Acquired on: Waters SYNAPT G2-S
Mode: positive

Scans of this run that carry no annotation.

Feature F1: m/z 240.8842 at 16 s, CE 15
113.9640=833
133.9028=726
148.9224=395
151.9260=458
156.8695=520
183.9166=999
196.9143=458
198.9296=783
204.9037=895
206.8992=437

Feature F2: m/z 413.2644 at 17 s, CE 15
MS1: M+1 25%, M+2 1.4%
170.9022=823
189.8648=744
204.8328=999
229.8214=862
262.7704=718
279.8327=685
327.8068=671
351.8491=744
352.8597=979
357.7690=764

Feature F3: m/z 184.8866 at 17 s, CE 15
100.9598=310
104.9580=369
122.9480=353
132.9030=656
144.9011=390
149.8786=307
149.9080=999
150.9158=656
152.9821=466
167.9134=921

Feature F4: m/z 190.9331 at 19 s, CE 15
106.0738=206
132.9036=999
133.9028=334
134.8948=377
135.0448=682
135.9005=178
136.0467=228
150.9185=293
173.8818=256
186.1100=299

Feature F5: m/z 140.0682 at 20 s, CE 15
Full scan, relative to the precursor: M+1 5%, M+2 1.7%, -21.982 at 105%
133.4985=999

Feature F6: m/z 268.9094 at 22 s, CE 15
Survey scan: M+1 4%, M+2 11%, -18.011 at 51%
113.9628=690
163.9078=735
192.8729=880
200.9223=856
210.8782=890
212.8746=789
212.8828=781
213.0341=999
233.8611=880
250.9083=951

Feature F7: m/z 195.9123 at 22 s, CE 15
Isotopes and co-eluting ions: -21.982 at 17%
100.9357=804
106.9536=729
122.9601=783
133.9150=729
136.9318=864
138.9477=756
138.9630=655
152.0050=999
172.9209=513
180.0952=621

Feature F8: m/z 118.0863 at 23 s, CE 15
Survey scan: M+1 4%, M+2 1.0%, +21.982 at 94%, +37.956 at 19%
105.2470=899
118.0850=999
118.0895=591

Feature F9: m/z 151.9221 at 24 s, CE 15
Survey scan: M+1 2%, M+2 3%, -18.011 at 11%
113.9654=902
116.9300=424
117.9306=999
134.9423=484
137.0849=454
147.9742=454

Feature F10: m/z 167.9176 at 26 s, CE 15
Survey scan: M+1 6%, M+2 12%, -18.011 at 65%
120.9784=634
124.9719=755
126.9496=609
138.9676=999
141.0673=848

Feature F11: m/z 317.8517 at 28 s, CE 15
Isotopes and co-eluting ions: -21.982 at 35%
152.8862=904
188.8803=714
218.8706=999
230.9164=880
232.8305=833
233.8381=975
237.8319=785
240.8750=738
266.8770=951
295.1908=904

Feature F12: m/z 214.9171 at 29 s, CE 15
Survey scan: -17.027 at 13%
132.9033=999
133.8674=614
133.9131=854
134.9062=350
148.9339=473
150.9131=666
151.9204=596
154.0756=350
156.8865=554
163.0638=421

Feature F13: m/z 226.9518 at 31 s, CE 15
116.9571=205
132.9030=878
149.9058=999
149.9102=450
150.9033=517
167.9198=637
168.9222=330
171.9224=255
204.0271=324
209.0678=261

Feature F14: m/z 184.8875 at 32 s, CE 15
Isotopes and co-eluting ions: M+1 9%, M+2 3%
100.0108=383
114.9441=333
127.8668=350
130.9403=416
132.8352=616
132.9030=350
133.9079=615
140.9583=436
140.9650=675
149.9026=999

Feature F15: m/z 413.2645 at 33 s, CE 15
204.8358=655
208.9335=620
278.7553=792
309.8006=586
333.0740=861
334.7931=999
339.8289=775
352.7989=706
355.8055=792
406.3243=792

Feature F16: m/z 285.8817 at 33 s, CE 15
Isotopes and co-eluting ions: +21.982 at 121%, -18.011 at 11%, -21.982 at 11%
128.8731=119
190.8745=149
192.8716=121
194.8741=214
209.8749=999
210.8772=280
227.8799=175
227.8875=159
229.8720=119
250.9018=467

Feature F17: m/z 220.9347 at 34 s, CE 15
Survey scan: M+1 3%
113.8697=423
132.1006=362
132.9055=860
133.9090=999
143.1082=695
154.8933=528
155.1764=483
163.1035=483
203.0780=378
205.8437=725

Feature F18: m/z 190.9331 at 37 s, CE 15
107.0485=519
107.0526=270
110.0701=219
117.8693=117
120.0692=250
132.9066=999
133.9065=180
152.9018=187
166.9305=140
175.8616=140

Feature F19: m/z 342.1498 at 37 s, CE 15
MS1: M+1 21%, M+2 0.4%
162.0737=128
177.0598=184
178.0683=102
183.1110=90
191.0760=999
207.0513=904
209.0108=95
209.0514=128
238.0574=87
274.9697=90

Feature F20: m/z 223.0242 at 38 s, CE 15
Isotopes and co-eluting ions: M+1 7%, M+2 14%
108.9540=736
116.9201=672
135.8903=768
137.1007=770
142.9348=999
153.0456=934
154.0085=688
166.8086=835
176.8647=720
180.8208=884

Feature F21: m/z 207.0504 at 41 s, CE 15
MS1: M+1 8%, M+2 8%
146.9821=999
154.3245=378

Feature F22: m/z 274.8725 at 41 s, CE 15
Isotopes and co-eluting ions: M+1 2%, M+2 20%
114.0553=905
124.9404=671
142.9479=359
164.9333=421
183.0796=593
200.0217=546
201.0474=999
214.8498=874
214.9548=406
256.9794=375

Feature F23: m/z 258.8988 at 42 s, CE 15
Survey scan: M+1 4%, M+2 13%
104.1068=816
104.1108=194
105.1101=86
125.0002=999
125.0605=34
126.0052=35
166.0631=235
167.0642=34
184.0727=258
187.0592=26

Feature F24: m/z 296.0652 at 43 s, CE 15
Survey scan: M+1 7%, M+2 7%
104.1074=999
105.1098=76
236.9921=60
243.2486=21

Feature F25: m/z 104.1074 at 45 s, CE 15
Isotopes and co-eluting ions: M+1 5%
104.1051=901
104.1084=999
104.1543=75
104.3000=125

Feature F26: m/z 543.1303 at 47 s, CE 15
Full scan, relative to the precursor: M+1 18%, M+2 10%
543.1298=999
543.2280=5

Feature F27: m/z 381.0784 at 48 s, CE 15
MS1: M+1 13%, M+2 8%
137.1101=280
150.9528=216
158.8759=260
184.7769=191
190.0486=197
192.0544=280
193.9977=299
277.0337=343
381.0746=999
381.0807=383

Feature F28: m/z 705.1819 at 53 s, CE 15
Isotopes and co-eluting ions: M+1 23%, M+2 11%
704.1992=65
705.1823=999
705.2242=5

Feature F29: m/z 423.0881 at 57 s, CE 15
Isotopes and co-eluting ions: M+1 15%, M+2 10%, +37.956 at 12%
196.8806=999
201.9382=571
202.8838=612
212.8541=836
214.8569=552
220.8601=414
225.0127=466
365.0997=640
365.1118=998
367.0403=647

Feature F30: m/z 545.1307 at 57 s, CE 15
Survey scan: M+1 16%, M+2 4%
114.8933=93
196.8747=190
201.9342=210
212.8480=115
214.8494=83
286.0528=113
429.0934=82
461.0385=101
461.0520=90
545.1298=999

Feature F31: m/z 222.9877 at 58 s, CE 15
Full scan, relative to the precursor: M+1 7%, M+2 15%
113.1101=404
118.0462=553
128.0030=404
135.0902=383
145.0226=446
156.0989=404
161.0120=723
183.9370=489
208.0516=659
216.0713=999

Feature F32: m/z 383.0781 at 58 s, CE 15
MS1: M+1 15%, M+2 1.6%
136.0610=999
174.0102=264
203.0496=308
207.0124=269
222.9212=258
240.0293=313
264.9987=385
265.0360=330
268.0501=313
281.0572=264

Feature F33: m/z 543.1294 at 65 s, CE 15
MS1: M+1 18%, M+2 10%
136.0611=20
136.0668=10
219.9778=9
247.9725=9
278.0691=10
326.0200=10
362.9902=13
381.0006=9
519.6833=9
543.1299=999

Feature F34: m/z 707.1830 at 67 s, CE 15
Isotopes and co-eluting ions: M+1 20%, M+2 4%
136.0594=44
136.0656=18
152.0590=22
230.2108=16
348.0692=59
365.1053=97
401.9876=14
587.6249=19
644.1980=15
707.1855=999

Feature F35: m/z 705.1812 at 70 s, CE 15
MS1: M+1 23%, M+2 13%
118.0880=7
136.0630=8
316.9874=7
365.1073=18
367.8203=5
368.0514=7
517.1591=7
528.0118=5
550.0372=7
705.1819=999

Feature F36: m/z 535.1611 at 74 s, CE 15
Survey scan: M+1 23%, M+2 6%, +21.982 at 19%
127.0332=451
185.0986=335
186.1055=580
217.0705=207
218.0775=678
256.0752=460
362.1298=225
491.1672=999
491.1778=511
492.1740=395

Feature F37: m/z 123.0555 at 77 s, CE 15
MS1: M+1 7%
114.7116=104
116.6580=129
123.0567=999

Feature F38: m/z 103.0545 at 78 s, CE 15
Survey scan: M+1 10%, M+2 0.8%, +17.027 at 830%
102.0430=640
103.0487=999
103.0546=789

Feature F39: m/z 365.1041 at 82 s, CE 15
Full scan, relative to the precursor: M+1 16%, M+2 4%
110.0358=47
135.0302=372
136.0350=29
152.0566=999
153.0543=55
153.0623=112
154.0643=29
160.0436=22
175.0304=31
365.1039=493

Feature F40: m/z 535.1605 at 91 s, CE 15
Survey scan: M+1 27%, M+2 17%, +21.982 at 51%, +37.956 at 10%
126.0254=267
127.0336=401
132.1038=195
186.1062=348
218.0797=223
231.0416=248
242.9913=237
256.0755=271
362.1281=245
491.1698=999

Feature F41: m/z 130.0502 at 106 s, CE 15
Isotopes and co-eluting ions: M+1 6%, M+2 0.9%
100.9620=616
110.0514=999
110.9558=690
111.9121=903
114.1427=738
116.1267=809
119.9060=738
124.8386=809
126.0416=690
126.9348=712

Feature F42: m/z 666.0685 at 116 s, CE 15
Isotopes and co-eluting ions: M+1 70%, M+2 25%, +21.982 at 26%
172.9588=334
182.0120=315
187.9691=365
212.9768=310
231.0431=894
252.9949=340
288.0636=999
290.9529=332
317.0121=347
362.0067=728

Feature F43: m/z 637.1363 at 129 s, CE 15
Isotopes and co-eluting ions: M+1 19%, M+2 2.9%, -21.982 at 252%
278.0741=273
279.0774=189
362.0439=256
364.0413=331
377.0536=254
378.0576=328
379.0513=409
507.1001=419
508.0909=566
637.1361=999

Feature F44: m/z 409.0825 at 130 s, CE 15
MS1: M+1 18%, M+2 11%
113.0180=36
139.0323=82
153.0658=154
155.0813=36
185.0378=565
186.0406=52
199.0708=42
231.0429=999
232.0474=115
233.0433=44

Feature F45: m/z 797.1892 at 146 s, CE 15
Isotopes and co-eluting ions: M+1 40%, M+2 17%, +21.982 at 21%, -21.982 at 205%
279.0607=95
296.0767=73
320.0344=77
362.0417=132
377.0556=318
443.0635=160
506.0981=257
572.1075=126
668.1458=182
797.1904=999

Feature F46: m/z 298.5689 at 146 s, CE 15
119.0367=588
130.0493=999
136.0088=547
143.0850=958
156.0662=493
171.8616=848
173.8557=506
184.8622=465
223.0435=506
230.9853=493

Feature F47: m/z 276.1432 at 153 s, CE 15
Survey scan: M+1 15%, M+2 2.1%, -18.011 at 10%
128.0602=69
136.0611=64
144.1055=48
171.0342=81
173.0514=98
201.0469=999
202.0502=103
207.9918=50
221.0203=51
230.1388=92

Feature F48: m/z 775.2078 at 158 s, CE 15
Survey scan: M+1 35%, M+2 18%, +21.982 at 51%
130.0490=516
164.0715=330
177.0325=696
211.0199=249
231.0430=999
238.0678=538
355.0688=297
421.0833=642
550.1290=715
757.1997=242

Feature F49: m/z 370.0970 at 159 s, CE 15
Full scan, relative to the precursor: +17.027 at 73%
136.0587=367
137.0468=999
174.9899=719
190.9588=642
190.9666=871
191.9760=859
192.9813=946
198.9667=362
220.9940=534
343.9268=304

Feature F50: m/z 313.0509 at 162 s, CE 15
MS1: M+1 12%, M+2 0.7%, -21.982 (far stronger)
136.9295=39
177.9225=35
178.0449=26
181.0096=999
182.0138=74
210.0737=35
220.0860=58
224.9571=25
243.0831=32
258.0239=25

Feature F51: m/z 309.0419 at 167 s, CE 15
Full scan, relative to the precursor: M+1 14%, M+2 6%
119.0370=52
156.0657=60
157.0092=81
174.9928=999
181.0063=299
181.0111=400
193.0036=60
193.0091=45
208.9737=45
209.8692=40

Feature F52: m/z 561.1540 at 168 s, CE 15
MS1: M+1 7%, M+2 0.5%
137.0466=80
159.0280=999
160.0305=363
291.0694=395
292.0718=400
293.0743=85
327.0036=50
329.0021=22

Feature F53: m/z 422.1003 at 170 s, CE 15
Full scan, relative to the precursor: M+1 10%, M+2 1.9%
137.0462=999
138.0517=48
174.9927=681
175.9936=42
193.0040=119
224.0363=36
311.0305=939
312.0280=38
312.0348=114
315.0274=38

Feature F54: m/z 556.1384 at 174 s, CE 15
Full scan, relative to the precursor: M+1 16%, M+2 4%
137.0463=34
159.0279=999
160.0306=29
291.0694=619
292.0721=33
311.0300=58

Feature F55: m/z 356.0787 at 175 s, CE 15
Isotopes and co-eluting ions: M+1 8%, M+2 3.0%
137.0462=731
164.9671=222
174.9879=232
174.9930=628
192.9788=422
205.9735=221
207.9673=999
220.9984=244
225.9775=370
311.0293=344

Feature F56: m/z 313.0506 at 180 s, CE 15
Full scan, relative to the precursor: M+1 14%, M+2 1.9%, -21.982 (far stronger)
107.0604=50
136.0618=115
138.0838=33
164.9601=42
165.9538=32
165.9594=44
167.0260=48
181.0089=999
182.9654=40
228.8846=36

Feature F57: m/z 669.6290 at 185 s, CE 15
120.0826=142
347.0924=238
509.1456=309
654.9529=119
655.6223=112
659.6185=140
659.6295=108
659.9576=213
664.3071=160
669.6249=999

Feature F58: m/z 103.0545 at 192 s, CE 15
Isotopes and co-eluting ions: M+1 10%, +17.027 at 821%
102.0475=294
103.0531=999
103.0587=328

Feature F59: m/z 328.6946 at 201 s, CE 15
106.0670=76
166.0538=44
175.1162=65
175.1232=63
192.1119=45
197.0036=999
208.9993=46
211.0511=42
286.1552=42
295.1367=44

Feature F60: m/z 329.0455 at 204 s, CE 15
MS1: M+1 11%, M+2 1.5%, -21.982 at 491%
113.0147=429
122.0711=806
137.1048=473
144.1063=461
197.0058=999
200.9466=461
209.0994=691
233.1030=471
240.8816=649
298.2482=513

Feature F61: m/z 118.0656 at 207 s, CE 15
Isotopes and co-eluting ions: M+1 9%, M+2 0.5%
100.1123=248
103.0554=378
104.0498=156
104.0578=156
115.1306=98
118.0618=360
118.0650=999

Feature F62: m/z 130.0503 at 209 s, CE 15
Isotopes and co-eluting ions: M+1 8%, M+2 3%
102.0365=100
102.0485=169
103.0525=93
103.0566=67
105.0680=156
115.0554=349
116.0551=60
117.0575=999
118.0517=95
128.0512=68

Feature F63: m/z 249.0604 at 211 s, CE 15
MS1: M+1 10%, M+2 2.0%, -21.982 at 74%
119.0360=136
132.9012=67
136.0620=999
137.0630=51
147.0766=39
149.9058=49
162.0772=68
189.1130=79
190.1261=37
219.1238=61

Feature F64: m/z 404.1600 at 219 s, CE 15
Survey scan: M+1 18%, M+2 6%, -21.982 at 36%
148.0064=274
164.0018=300
165.0087=160
191.9962=395
192.0559=189
207.0803=310
301.0977=171
317.0924=999
318.0956=172
404.1558=61

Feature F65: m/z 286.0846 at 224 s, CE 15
123.0823=388
132.0114=619
136.0603=999
186.1029=405
197.0385=537
209.8738=768
212.8695=595
222.7529=396
229.8732=595
250.8197=512

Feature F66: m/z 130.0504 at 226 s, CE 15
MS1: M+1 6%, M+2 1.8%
103.0036=719
115.0543=599
117.0560=999
127.8855=599

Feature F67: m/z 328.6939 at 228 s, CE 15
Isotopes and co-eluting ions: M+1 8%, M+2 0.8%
107.0515=606
116.0731=685
123.0779=595
130.0664=651
155.0823=707
159.0973=999
162.0886=662
212.8762=898
264.1222=618
286.1470=999

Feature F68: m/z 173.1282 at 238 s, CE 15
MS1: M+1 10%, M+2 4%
100.9357=529
103.0541=366
110.0977=366
118.0407=500
127.0518=450
128.0523=383
131.1404=366
136.0711=383
148.0025=999
159.0936=566

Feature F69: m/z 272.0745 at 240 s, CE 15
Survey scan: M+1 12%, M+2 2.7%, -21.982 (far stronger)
115.9596=727
123.0790=769
128.8715=948
133.9094=639
143.0767=999
183.9194=661
186.0358=904
203.9969=904
218.0065=727
232.9931=904

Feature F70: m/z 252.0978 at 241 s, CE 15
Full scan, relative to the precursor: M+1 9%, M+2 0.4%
119.0359=154
120.0332=30
120.0398=125
136.0617=945
137.0644=999
138.0641=40
138.0687=29

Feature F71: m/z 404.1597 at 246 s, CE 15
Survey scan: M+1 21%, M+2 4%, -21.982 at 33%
148.0066=151
164.0009=205
165.0086=168
191.9967=238
192.0568=217
207.0752=120
207.0820=299
301.0937=159
317.0930=999
318.0980=113

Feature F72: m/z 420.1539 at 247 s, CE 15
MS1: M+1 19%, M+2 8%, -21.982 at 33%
136.0618=999
172.0861=97
186.1039=73
243.0861=119
269.9426=90
299.0760=74
315.0196=107
333.0627=82
376.9739=86
394.9817=100

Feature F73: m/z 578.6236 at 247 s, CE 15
110.0721=880
129.1011=853
130.0493=999
176.0831=926
186.9110=817
338.7271=865
372.6979=755
549.2772=902
567.6192=792
573.7891=951

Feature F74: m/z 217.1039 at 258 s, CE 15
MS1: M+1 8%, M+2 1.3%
102.8929=692
118.0660=538
118.9191=999
131.0695=749
150.9158=538
152.9113=461
156.0682=461
176.0701=538
197.0422=577
203.0849=692

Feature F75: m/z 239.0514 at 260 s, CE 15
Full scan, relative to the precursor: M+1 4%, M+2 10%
104.0561=588
117.0692=382
118.9738=764
135.0153=378
136.9036=382
138.0597=720
152.0564=423
175.0019=999
196.1185=353
202.1081=470

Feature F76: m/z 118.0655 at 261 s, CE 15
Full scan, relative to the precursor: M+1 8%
103.0555=67
118.0647=999

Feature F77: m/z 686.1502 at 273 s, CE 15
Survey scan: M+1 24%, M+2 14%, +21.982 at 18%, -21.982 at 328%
315.0801=375
347.0795=115
403.0715=138
413.0562=268
459.1317=504
460.1355=119
557.1082=496
588.1738=470
668.1386=105
686.1495=999

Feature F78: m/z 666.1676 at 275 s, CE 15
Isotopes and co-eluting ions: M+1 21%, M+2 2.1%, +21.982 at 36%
293.0970=194
294.0998=228
295.0963=212
437.1523=230
438.1528=862
439.1482=999
567.1938=488
568.1784=169
568.1956=363
666.1693=323

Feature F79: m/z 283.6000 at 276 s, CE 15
113.0781=636
124.0746=590
131.0443=636
142.0826=705
150.0554=648
156.0684=763
157.0778=590
176.0588=474
227.8881=520
261.1289=999

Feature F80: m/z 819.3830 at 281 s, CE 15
795.0392=83
795.3767=48
804.7205=77
805.0320=102
805.3771=66
809.3727=59
809.7033=55
810.0430=84
810.0583=54
819.3809=999

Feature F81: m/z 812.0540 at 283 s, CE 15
762.7062=53
770.0233=56
774.3545=68
779.3664=89
806.3796=147
806.6939=77
806.7192=100
807.0517=179
807.3709=92
812.0538=999

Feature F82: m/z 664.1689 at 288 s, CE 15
147.0918=999
148.0950=183
293.0958=178
359.0983=176
437.1518=741
438.1540=167
566.1917=480
635.7581=135
635.7711=288
664.1679=271

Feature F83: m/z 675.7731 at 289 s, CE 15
234.9936=448
234.9989=999
538.2030=395
573.7090=506
573.7244=686
574.2162=871
574.2286=412
574.7186=424
646.7603=482
647.2634=528

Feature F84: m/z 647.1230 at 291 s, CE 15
422.6970=196
517.7649=196
549.6322=225
568.1095=286
574.2581=472
574.2657=257
575.2513=315
589.7980=196
604.2680=999
630.2889=260

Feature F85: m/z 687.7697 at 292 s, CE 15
385.0522=790
508.7258=841
509.2278=999
509.7265=719
614.7252=427
614.7393=400
615.2335=673
615.7261=617
658.2697=330
687.7652=549

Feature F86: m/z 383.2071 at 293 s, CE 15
110.0712=820
120.0820=999
129.1012=957
136.0745=988
208.0643=694
210.1268=568
266.0731=568
276.1199=599
324.8415=641
371.2434=620

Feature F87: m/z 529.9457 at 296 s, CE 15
129.0983=685
129.1031=999
173.0930=757
197.1028=825
378.2388=634
442.2318=776
468.1271=792
483.6801=659
485.5487=725
489.0437=709

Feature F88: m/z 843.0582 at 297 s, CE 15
550.1495=499
594.8007=679
738.9586=511
783.7397=563
814.4061=493
828.7057=644
828.7292=836
834.0592=662
837.3766=516
843.0486=999

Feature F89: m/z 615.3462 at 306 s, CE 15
110.0702=520
129.1005=718
320.8561=619
358.1366=711
489.1732=999
582.8026=718
598.2307=519
606.2166=532
608.6354=639
612.3007=532

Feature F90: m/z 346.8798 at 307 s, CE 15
120.0835=51
129.1019=90
136.0620=999
185.1363=48
204.8299=51
204.8350=66
235.0766=60
240.1328=64
266.8364=98
330.8698=55

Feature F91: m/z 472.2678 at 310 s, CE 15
115.0879=920
140.0847=780
161.2089=882
178.0678=805
181.1112=857
304.0774=999
310.1368=780
359.1387=767
383.7268=831
416.1052=793

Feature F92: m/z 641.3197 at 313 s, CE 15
110.0745=490
129.1021=672
155.0818=751
244.1317=469
548.2900=490
564.2623=593
587.2812=642
598.9097=484
637.7296=999
641.3271=640

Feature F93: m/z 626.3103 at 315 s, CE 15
173.0572=960
240.1440=821
331.1581=983
441.1393=999
452.7711=914
478.1588=879
484.9019=983
539.2668=873
582.2581=960
626.3195=892

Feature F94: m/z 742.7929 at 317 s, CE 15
677.2664=158
685.2804=159
685.7742=170
686.2724=106
686.2882=85
725.7596=87
726.7700=82
734.2885=134
734.7902=118
742.7884=999

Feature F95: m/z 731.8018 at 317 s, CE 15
244.0820=93
482.2599=123
674.7913=119
709.0170=129
711.8529=96
723.2883=999
723.7748=106
723.7936=806
731.7948=819
731.8099=715

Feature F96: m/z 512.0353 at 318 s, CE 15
110.0728=927
129.1033=608
130.1036=557
136.0611=871
136.0771=999
155.0818=778
169.1048=463
296.1673=544
404.7059=467
450.1819=500

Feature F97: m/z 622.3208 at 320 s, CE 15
129.0992=439
129.1046=999
195.1105=441
369.9223=512
464.0740=403
476.5198=454
532.2667=498
585.8051=700
594.1271=611
622.3181=689

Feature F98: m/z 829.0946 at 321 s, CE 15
129.1027=233
483.0636=110
505.7619=107
585.3076=90
740.9264=91
787.0654=82
787.6397=102
803.3777=142
820.3011=104
829.0942=999

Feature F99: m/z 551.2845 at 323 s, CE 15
110.0723=682
127.0908=557
129.1017=999
463.8479=694
495.5446=801
503.7485=610
509.2312=892
517.9875=663
520.5856=579
530.2211=633

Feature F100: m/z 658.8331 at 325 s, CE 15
125.0458=268
240.1348=400
527.7299=277
548.3002=323
563.2092=265
602.2539=305
619.7051=406
628.2928=380
644.6470=265
658.8320=999
